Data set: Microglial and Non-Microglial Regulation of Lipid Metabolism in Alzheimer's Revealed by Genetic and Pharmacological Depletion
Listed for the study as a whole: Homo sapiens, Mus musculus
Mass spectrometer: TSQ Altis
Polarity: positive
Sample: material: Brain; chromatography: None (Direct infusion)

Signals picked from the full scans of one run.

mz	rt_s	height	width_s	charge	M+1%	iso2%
631.7	368	2.8e5	6	-	-	-
628.0	368	2.0e5	14	-	-	-
710.0	368	1.7e5	10	-	-	-
984.9	368	1.6e5	10	-	-	-
994.1	369	3.4e5	6	-	-	-
616.5	369	2.5e5	35	-	-	-
993.2	369	2.5e5	9	-	-	-
998.5	369	2.3e5	28	-	-	-
887.9	369	2.3e5	10	-	-	-
917.3	369	2.1e5	39	-	-	-
968.1	369	2.0e5	11	-	-	-
907.0	369	2.0e5	6	-	-	-
674.0	369	2.0e5	10	-	-	-
927.0	369	1.5e5	5	-	-	-
704.0	369	1.4e5	3	-	-	-
698.5	370	3.6e5	16	-	-	-
703.3	370	3.3e5	6	-	-	-
908.1	370	3.1e5	12	-	-	-
623.4	370	2.2e5	14	-	-	-
638.8	371	2.9e5	15	-	-	-
699.2	371	2.9e5	15	-	-	-
649.4	371	2.8e5	42	-	-	-
916.7	371	2.5e5	7	-	-	-
878.8	371	2.5e5	6	-	-	-
676.7	371	2.5e5	22	-	-	-
875.1	371	2.0e5	10	-	-	-
640.4	372	3.1e5	19	-	-	-
718.6	372	2.1e5	30	-	-	-
750.8	372	2.1e5	8	-	-	-
950.6	372	2.1e5	3	-	-	-
720.4	372	2.1e5	7	-	-	-
938.5	372	3.5e5	38	-	-	-
630.3	372	3.3e5	29	-	-	-
888.6	372	2.8e5	30	-	-	-
663.6	372	2.6e5	20	-	-	-
935.5	372	2.5e5	45	-	-	-
698.1	372	1.8e5	3	-	-	-
621.0	373	3.0e5	13	-	-	-
904.1	373	2.6e5	17	-	-	-
666.9	373	2.3e5	13	-	-	-
629.7	373	2.3e5	6	-	-	-
892.9	373	2.3e5	6	-	-	-
748.4	374	3.3e5	14	-	-	-
706.2	374	2.9e5	6	-	-	-
715.8	374	2.7e5	11	-	-	-
920.5	374	2.7e5	31	-	-	-
646.2	374	2.4e5	17	-	-	-
675.8	374	2.3e5	6	-	-	-
998.1	374	1.9e5	10	-	-	-
983.2	374	1.8e5	26	-	-	-
974.0	374	1.6e5	6	-	-	-
962.6	375	3.6e5	26	-	-	-
862.1	375	2.9e5	5	-	-	-
624.7	375	2.5e5	9	-	-	-
611.8	375	2.2e5	16	-	-	-
889.4	375	2.1e5	8	-	-	-
951.2	375	2.1e5	9	1	63	-
872.5	376	3.1e5	63	-	-	-
600.9	376	2.9e5	14	-	-	-
901.9	376	2.9e5	10	-	-	-
885.8	376	2.4e5	8	-	-	-
975.7	376	2.2e5	10	-	-	-
977.8	376	2.1e5	21	-	-	-
955.8	376	2.0e5	7	-	-	-
934.1	376	1.9e5	17	-	-	-
960.3	376	1.7e5	6	-	-	-
677.9	376	1.6e5	18	-	-	-
925.4	376	2.4e5	22	-	-	-
613.4	376	2.1e5	5	-	-	-
923.9	376	1.1e5	8	-	-	-
662.1	377	2.4e5	16	-	-	-
703.7	377	2.2e5	6	-	-	-
632.9	377	1.9e5	13	-	-	-
705.0	378	2.3e5	11	-	-	-
713.9	378	2.0e5	3	-	-	-
942.1	378	1.9e5	6	-	-	-
907.1	378	1.9e5	6	-	-	-
991.4	378	1.8e5	18	-	-	-
657.7	379	3.2e5	18	-	-	-
624.3	379	2.4e5	14	-	-	-
855.3	380	3.5e5	10	-	-	-
825.6	380	3.3e5	6	-	-	-
927.6	380	2.5e5	46	-	-	-
716.2	380	2.2e5	18	-	-	-
914.2	380	2.2e5	10	-	-	-
728.9	380	2.1e5	4	-	-	-
619.7	380	1.9e5	6	-	-	-
618.7	380	3.0e5	18	-	-	-
929.1	380	2.3e5	3	-	-	-
988.5	380	2.2e5	59	-	-	-
903.0	381	2.6e5	10	-	-	-
610.6	381	2.6e5	28	-	-	-
729.7	381	2.3e5	12	-	-	-
690.5	382	2.7e5	14	-	-	-
703.5	382	2.5e5	10	-	-	-
719.8	382	2.3e5	17	-	-	-
641.9	382	2.3e5	7	-	-	-
725.8	382	2.2e5	12	-	-	-
973.2	382	1.9e5	22	-	-	-
919.2	382	1.3e5	6	-	-	-
639.4	383	3.5e5	89	-	-	-
670.3	383	2.7e5	9	-	-	-
623.3	383	2.7e5	10	-	-	-
614.8	383	2.5e5	8	-	-	-
617.8	383	2.1e5	11	-	-	-
967.1	383	2.1e5	9	-	-	-
601.9	384	3.7e5	4	-	-	-
625.3	384	3.3e5	36	-	-	-
609.8	384	2.9e5	13	-	-	-
973.6	384	2.6e5	19	-	-	-
958.1	384	2.5e5	12	-	-	-
686.1	384	2.1e5	4	-	-	-
829.9	384	2.0e5	3	-	-	-
943.1	384	1.7e5	9	-	-	-
921.6	384	3.0e5	39	-	-	-
642.3	384	2.8e5	6	-	-	-
976.3	384	2.4e5	14	-	-	-
971.5	384	2.4e5	17	-	-	-
634.1	384	2.3e5	18	-	-	-
648.3	384	2.3e5	14	-	-	-
643.8	385	2.9e5	22	-	-	-
886.8	385	2.5e5	20	-	-	-
673.5	385	2.2e5	32	-	-	-
982.6	386	2.5e5	36	-	-	-
671.7	386	2.0e5	19	-	-	-
661.1	387	3.7e5	16	-	-	-
898.7	387	2.8e5	6	-	-	-
614.1	387	1.5e5	8	-	-	-
943.6	388	3.3e5	22	-	-	-
875.5	388	2.9e5	26	-	-	-
717.9	388	1.9e5	7	-	-	-
984.1	388	1.8e5	13	-	-	-
956.7	388	1.8e5	6	-	-	-
971.0	388	1.6e5	5	-	-	-
996.9	388	1.4e5	8	-	-	-
918.0	388	1.4e5	8	-	-	-
684.4	388	3.5e5	12	-	-	-
640.3	388	2.8e5	8	-	-	-
646.8	388	2.4e5	13	-	-	-
981.6	388	2.4e5	6	-	-	-
925.3	388	2.3e5	22	-	-	-
964.8	388	2.1e5	12	-	-	-
925.6	389	3.1e5	8	-	-	-
632.3	389	2.7e5	26	-	-	-
655.1	389	2.3e5	18	-	-	-
920.8	389	2.1e5	7	1	57	-
997.7	389	1.8e5	5	-	-	-
963.0	389	1.7e5	22	-	-	-
890.3	390	3.0e5	6	-	-	-
953.5	390	2.9e5	23	-	-	-
926.3	390	2.5e5	14	-	-	-
972.5	390	2.2e5	49	-	-	-
916.3	390	2.2e5	10	-	-	-
624.7	390	2.0e5	10	-	-	-
750.0	391	3.0e5	8	-	-	-
845.8	391	2.6e5	6	-	-	-
667.8	391	2.5e5	11	-	-	-
614.3	391	2.3e5	14	-	-	-
991.0	391	2.1e5	15	-	-	-
979.0	391	1.9e5	19	-	-	-
924.0	391	1.4e5	7	-	-	-
659.8	392	3.0e5	12	-	-	-
697.8	392	3.0e5	6	-	-	-
901.7	392	2.9e5	16	-	-	-
706.2	392	2.7e5	8	-	-	-
728.5	392	2.7e5	42	-	-	-
623.9	392	2.4e5	17	-	-	-
689.9	392	2.4e5	7	-	-	-
720.0	392	2.2e5	20	-	-	-
744.9	392	2.0e5	9	-	-	-
715.0	392	1.9e5	8	-	-	-
985.9	392	1.5e5	14	-	-	-
645.0	392	2.8e5	14	-	-	-
939.8	392	2.5e5	6	-	-	-
879.8	392	2.4e5	14	-	-	-
928.2	392	2.3e5	6	-	-	-
733.2	393	2.7e5	8	-	-	-
942.9	393	2.7e5	17	-	-	-
949.0	393	1.9e5	6	-	-	-
871.8	393	1.3e5	5	-	-	-
726.7	394	3.4e5	10	-	-	-
885.9	394	2.6e5	10	-	-	-
981.5	394	2.4e5	17	-	-	-
938.0	394	2.2e5	5	-	-	-
906.0	394	2.1e5	11	-	-	-
913.2	395	2.3e5	18	-	-	-
971.9	395	1.9e5	10	-	-	-
654.0	395	1.7e5	4	-	-	-
624.4	395	1.7e5	5	-	-	-
677.7	396	3.4e5	10	-	-	-
891.3	396	3.1e5	14	-	-	-
648.0	396	2.6e5	10	-	-	-
941.9	396	2.3e5	6	-	-	-
658.0	396	2.3e5	11	-	-	-
998.8	396	2.1e5	5	-	-	-
612.1	396	2.0e5	10	-	-	-
926.1	396	2.1e5	11	-	-	-
889.1	396	2.1e5	13	-	-	-
998.5	397	2.3e5	32	-	-	-
972.8	397	2.3e5	4	-	-	-
977.3	397	2.2e5	14	-	-	-
875.0	397	2.1e5	10	-	-	-
915.0	397	1.9e5	7	-	-	-
970.0	397	1.7e5	10	-	-	-
831.1	398	2.9e5	10	-	-	-
618.8	398	2.7e5	7	-	-	-
691.8	398	2.7e5	8	-	-	-
895.9	398	2.5e5	6	-	-	-
936.1	398	1.5e5	4	-	-	-
673.0	399	3.4e5	13	-	-	-
708.8	399	2.8e5	10	-	-	-
644.0	399	2.3e5	9	-	-	-
658.4	399	2.1e5	8	-	-	-
994.0	399	1.1e5	10	-	-	-
640.0	400	3.7e5	7	-	-	-
732.7	400	2.8e5	14	-	-	-
950.0	400	2.5e5	6	-	-	-
954.8	400	2.3e5	10	-	-	-
721.3	400	3.2e5	6	-	-	-
973.6	400	2.7e5	15	-	-	-
956.2	400	2.3e5	11	-	-	-
925.6	400	2.2e5	10	-	-	-
961.2	400	2.0e5	10	-	-	-
703.6	401	2.6e5	25	-	-	-
614.9	401	2.1e5	11	-	-	-
864.7	402	2.8e5	6	-	-	-
922.0	402	2.1e5	9	-	-	-
995.7	402	2.0e5	12	-	-	-
906.0	402	1.7e5	8	-	-	-
612.2	402	1.6e5	6	-	-	-
906.8	403	2.7e5	14	-	-	-
608.8	403	2.6e5	25	-	-	-
966.5	403	2.6e5	32	-	-	-
665.0	403	2.5e5	7	-	-	-
920.8	403	2.2e5	6	-	-	-
964.0	403	1.7e5	9	-	-	-
604.0	404	3.4e5	12	-	-	-
662.4	404	2.7e5	22	-	-	-
619.9	404	2.5e5	15	-	-	-
668.6	404	2.5e5	18	-	-	-
717.6	404	2.1e5	7	-	-	-
940.8	404	2.0e5	4	-	-	-
675.9	404	1.9e5	10	-	-	-
657.1	405	2.3e5	8	-	-	-
927.1	405	2.2e5	6	-	-	-
923.2	405	2.1e5	4	-	-	-
911.5	406	2.9e5	33	-	-	-
973.0	406	2.1e5	6	-	-	-
857.8	406	2.1e5	6	-	-	-
992.2	406	1.8e5	8	1	86	-
898.0	407	3.0e5	15	-	-	-
943.7	407	2.9e5	12	-	-	-
645.0	407	2.4e5	5	-	-	-
613.9	407	2.4e5	8	-	-	-
720.9	407	2.4e5	5	-	-	-
844.0	407	1.6e5	6	-	-	-
727.8	408	2.9e5	11	-	-	-
986.8	408	2.7e5	8	-	-	-
913.9	408	2.7e5	6	-	-	-
624.4	408	2.1e5	15	-	-	-
714.2	408	2.6e5	16	-	-	-
921.3	408	2.3e5	11	-	-	-
997.3	408	2.2e5	7	-	-	-
627.5	409	3.4e5	3	-	-	-
729.2	409	2.2e5	7	-	-	-
612.5	409	1.6e5	6	-	-	-
823.0	410	2.6e5	8	-	-	-
706.5	411	3.6e5	48	-	-	-
614.4	411	2.8e5	12	-	-	-
733.1	411	2.6e5	5	-	-	-
670.9	411	2.5e5	8	-	-	-
625.6	411	2.4e5	12	-	-	-
633.5	411	2.3e5	27	-	-	-
717.0	411	2.3e5	9	-	-	-
605.0	411	2.2e5	10	-	-	-
984.9	411	1.6e5	6	-	-	-
950.8	412	2.3e5	8	-	-	-
934.3	412	2.9e5	23	-	-	-
928.0	412	2.9e5	6	-	-	-
683.9	412	2.8e5	6	-	-	-
886.8	412	2.5e5	5	-	-	-
647.1	412	2.3e5	16	-	-	-
969.0	412	2.3e5	7	-	-	-
691.8	412	1.8e5	6	-	-	-
709.5	413	3.7e5	86	-	-	-
661.8	413	2.4e5	14	-	-	-
951.8	413	2.3e5	14	-	-	-
661.1	413	1.9e5	4	-	-	-
996.0	413	1.8e5	5	-	-	-
634.9	414	2.3e5	10	-	-	-
904.3	414	1.9e5	10	-	-	-
654.9	415	2.5e5	9	-	-	-
658.5	415	2.1e5	10	-	-	-
998.8	415	1.7e5	7	-	-	-
989.8	416	2.2e5	18	-	-	-
613.5	416	2.2e5	14	-	-	-
667.2	417	2.9e5	6	-	-	-
